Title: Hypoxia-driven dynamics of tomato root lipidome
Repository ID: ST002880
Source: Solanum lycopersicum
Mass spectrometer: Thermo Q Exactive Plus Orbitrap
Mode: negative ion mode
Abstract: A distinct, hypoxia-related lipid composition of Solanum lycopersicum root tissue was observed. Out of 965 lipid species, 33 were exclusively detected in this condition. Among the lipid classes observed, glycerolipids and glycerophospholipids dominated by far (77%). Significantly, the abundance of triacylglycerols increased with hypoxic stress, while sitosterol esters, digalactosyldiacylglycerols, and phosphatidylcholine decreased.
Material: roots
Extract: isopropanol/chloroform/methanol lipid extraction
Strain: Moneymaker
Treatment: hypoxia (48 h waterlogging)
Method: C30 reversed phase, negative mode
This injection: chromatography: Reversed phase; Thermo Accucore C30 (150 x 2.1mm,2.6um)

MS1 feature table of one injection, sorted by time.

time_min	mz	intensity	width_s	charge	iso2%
17.57	338.8576	7.6e4	37	-	-
17.57	190.9204	7.6e4	59	-	-
17.57	304.8988	5.1e4	24	-	-
17.59	114.9327	4.4e5	109	-	-
17.59	333.8559	1.1e5	58	-	-
17.59	118.9315	8.7e4	63	-	-
17.59	116.9233	7.1e4	29	-	-
17.59	332.8553	5.4e4	43	-	-
17.59	111.0074	5.3e4	38	-	-
17.62	226.9781	5.1e5	67	1	-
17.62	199.8504	2.1e5	58	-	-
17.62	259.9006	1.8e5	42	-	-
17.62	158.8921	9.4e4	14	-	-
17.62	330.8570	9.2e4	45	-	-
17.65	303.8985	1.7e5	58	-	-
17.65	336.8557	1.6e5	58	1	-
17.65	115.9151	8.1e4	34	-	-
17.65	335.8561	8.0e4	40	-	-
17.65	146.9302	6.2e4	48	-	-
17.65	260.8993	5.7e4	42	-	-
17.65	200.8507	5.1e4	34	-	-
17.67	756.5551	4.7e5	13	1	17
17.67	471.3843	4.3e5	10	1	-
17.67	101.9400	1.0e5	215	-	-
17.67	256.9062	9.8e4	38	-	-
17.67	100.9447	6.0e4	45	-	-
17.67	798.5659	6.0e4	13	1	-
17.67	322.7978	5.9e4	48	-	-
17.70	332.8266	1.2e5	75	-	-
17.70	115.9236	9.6e4	96	-	-
17.70	160.9900	9.1e4	59	-	-
17.70	806.5922	7.6e4	11	1	-
17.70	116.9321	5.8e4	14	-	-
17.73	334.8546	1.1e5	58	-	-
17.73	158.9812	9.7e4	54	-	-
17.73	965.6419	6.7e4	10	1	-
17.73	116.9236	6.2e4	16	-	-
17.73	144.9284	6.0e4	5	-	-
17.75	115.9595	9.1e4	42	-	-
17.75	159.0392	9.0e4	27	-	-
17.75	112.9977	8.0e4	16	-	-
17.75	116.9677	5.6e4	61	-	-
17.75	144.9784	5.5e4	56	-	-
17.78	158.9682	1.2e5	24	-	-
17.78	115.9152	9.5e4	16	-	-
17.78	160.9344	9.1e4	32	-	-
17.81	744.5556	1.3e5	10	1	-
17.81	216.8533	9.3e4	24	-	-
17.81	144.9163	5.8e4	14	-	-
17.83	228.9938	1.0e5	403	-	-
17.83	115.8793	8.4e4	19	-	-
17.83	158.9103	7.9e4	32	-	-
17.86	228.9054	1.0e5	235	-	-
17.86	127.0388	9.8e4	43	-	-
17.89	827.5892	1.5e5	10	1	-
17.91	112.9455	1.9e5	13	-	-
17.91	257.9085	9.7e4	71	-	-
17.94	146.9222	2.7e5	61	-	-
17.94	206.9721	1.2e5	72	-	-
17.94	180.9725	1.1e5	165	-	-
17.97	551.1987	3.0e5	14	1	-
18.00	112.9802	2.0e5	51	-	-
18.00	991.6577	1.4e5	13	1	24
18.00	858.6233	8.8e4	14	1	-
18.02	722.5552	1.1e5	10	1	-
18.05	756.5551	2.1e5	10	1	-
18.05	654.5679	1.0e5	10	1	-
18.05	815.5919	5.3e4	8	1	-
18.10	159.0391	8.3e4	31	-	-
18.13	341.8573	2.3e5	130	-	-
18.13	343.8525	9.5e4	30	-	-
18.13	115.9149	6.8e4	14	-	-
18.13	260.9162	6.4e4	16	-	-
18.13	198.8637	5.5e4	34	-	-
18.13	132.8990	5.4e4	24	-	-
18.16	974.6242	4.2e5	13	1	21
18.16	146.9220	2.4e5	13	-	-
18.16	928.6347	2.3e5	13	1	16
18.16	248.9603	1.5e5	11	-	-
18.16	384.2627	1.2e5	21	-	-
18.16	637.5048	1.1e5	8	-	-
18.16	158.9812	1.0e5	37	-	-
18.16	158.9681	1.0e5	32	-	-
18.16	158.9103	8.4e4	18	-	-
18.16	814.6413	7.5e4	19	1	-
18.16	194.8776	6.4e4	11	-	-
18.16	863.6563	5.8e4	19	-	-
18.18	136.8904	3.4e5	15	-	-
18.18	681.5121	1.5e5	11	1	-
18.18	135.8936	1.2e5	15	-	-
18.18	849.5880	1.1e5	8	1	-
18.18	196.8782	5.9e4	14	-	-
18.18	453.4316	5.6e4	19	-	-
18.18	209.8493	5.6e4	30	-	-
18.18	736.4226	5.5e4	11	1	-
18.18	193.8786	5.4e4	13	-	-
18.18	104.1723	5.4e4	6	-	-
18.21	293.1760	4.1e5	26	1	-
18.21	115.8780	7.0e4	23	-	-
18.24	543.4420	6.0e4	10	-	-
18.26	159.0406	8.2e4	11	-	-
18.29	158.9680	1.1e5	32	-	-
18.29	148.9379	9.3e4	412	-	-
18.29	922.6388	6.6e4	8	1	-
18.32	144.9586	8.5e4	35	-	-
18.34	932.6754	3.3e5	11	1	19
18.34	714.5079	1.0e5	10	1	-
18.34	115.9605	7.3e4	11	-	-
18.37	158.9681	1.1e5	48	-	-
18.40	870.6229	1.4e5	11	1	-
18.42	113.0230	2.6e5	27	-	-
18.42	335.8560	7.9e4	27	-	-
18.42	322.7978	5.8e4	21	-	-
18.42	332.8553	5.5e4	27	-	-
18.45	114.9327	4.3e5	13	-	-
18.45	332.8266	1.2e5	43	-	-
18.45	158.9819	1.1e5	13	-	-
18.45	158.8922	9.1e4	26	-	-
18.45	709.5626	6.6e4	10	-	-
18.45	146.9379	5.9e4	43	-	-
18.48	336.8557	1.5e5	18	1	59
18.48	101.9227	1.2e5	77	-	-
18.48	112.9976	8.3e4	22	-	-
18.48	119.9230	7.9e4	21	-	-
18.48	144.9784	5.5e4	19	-	-
18.48	144.9160	5.4e4	16	-	-
18.50	142.9278	5.1e5	104	-	-
18.50	117.9177	4.4e5	48	-	-
18.50	145.9301	3.8e5	125	-	-
18.50	118.9255	2.8e5	239	-	-
18.50	130.9277	2.7e5	217	-	-
18.50	259.9006	2.5e5	14	-	-
18.50	160.9173	2.4e5	35	-	-
18.50	199.8503	2.0e5	13	-	-
18.50	842.5905	1.8e5	13	1	-
18.50	303.8984	1.8e5	14	1	-
18.50	201.8584	1.7e5	13	-	-
18.50	216.8532	1.6e5	8	-	-
18.50	334.8547	1.2e5	14	-	-
18.50	102.9305	1.2e5	37	-	-
18.50	210.9159	1.1e5	53	-	-
18.50	333.8559	1.1e5	19	-	-
18.50	256.9062	1.1e5	14	-	-
18.50	160.9344	8.9e4	18	-	-
18.50	629.1269	7.8e4	11	-	-
18.50	260.8992	6.1e4	14	-	-
18.50	214.9088	6.0e4	13	-	-
18.50	461.4001	5.2e4	13	1	-
18.53	828.5763	5.2e5	13	1	15
18.53	330.8570	9.7e4	19	-	-
18.61	782.5701	7.6e4	11	1	-
18.64	146.9223	2.9e5	25	-	-
18.64	112.9458	2.0e5	22	-	-
18.69	709.5625	5.7e4	9	1	-
18.77	117.9177	3.8e5	16	-	-
18.77	844.6521	2.9e5	10	1	11
18.77	846.6229	2.6e5	13	1	12
18.77	906.6448	6.6e4	10	1	-
18.79	112.9800	2.2e5	37	-	-
18.79	112.9447	1.8e5	11	-	-
18.79	609.5574	1.8e5	10	1	-
18.82	115.8787	9.3e4	58	-	-
18.82	677.5444	8.9e4	8	-	-
18.82	723.5351	8.7e4	10	1	-
18.82	257.9084	8.4e4	48	-	-
18.82	158.9104	8.1e4	39	-	-
18.82	144.8652	5.6e4	97	-	-
18.82	116.8856	5.5e4	42	-	-
18.82	193.9308	5.2e4	27	-	-
18.85	189.9204	5.2e5	265	-	-
18.85	213.9102	2.1e5	58	-	-
18.87	874.6628	4.3e5	16	1	16
18.87	118.9351	1.6e5	133	-	-
18.87	115.9152	1.0e5	53	-	-
18.87	112.9976	8.2e4	32	-	-
18.87	335.8560	8.2e4	29	-	-
18.87	144.9163	6.3e4	16	-	-
18.87	765.5289	5.6e4	8	-	-
18.90	651.5364	2.9e5	10	1	-
18.90	131.9144	2.2e5	241	-	-
18.90	260.8992	6.1e4	29	-	-
18.90	988.6405	5.8e4	14	-	-
18.93	112.9908	6.1e4	24	-	-
18.95	200.8582	5.0e5	31	-	-
18.95	782.5708	4.5e5	8	1	14
18.95	201.8584	1.1e5	31	-	-
18.95	159.0409	7.4e4	16	-	-
18.95	115.9607	7.0e4	29	-	-
18.95	274.8959	6.0e4	30	-	-
18.95	331.8288	5.2e4	50	-	-
18.98	259.9006	2.2e5	27	-	-
18.98	256.9062	1.1e5	29	-	-
18.98	128.9273	1.0e5	72	-	-
19.01	136.8904	2.4e5	50	-	-
19.01	816.5761	5.5e4	13	-	-
19.04	116.9313	6.0e4	72	-	-
19.06	160.9728	4.8e5	175	-	-
19.06	135.8936	8.8e4	43	-	-
19.06	946.6904	6.5e4	10	1	-
19.09	117.9177	4.2e5	31	-	-
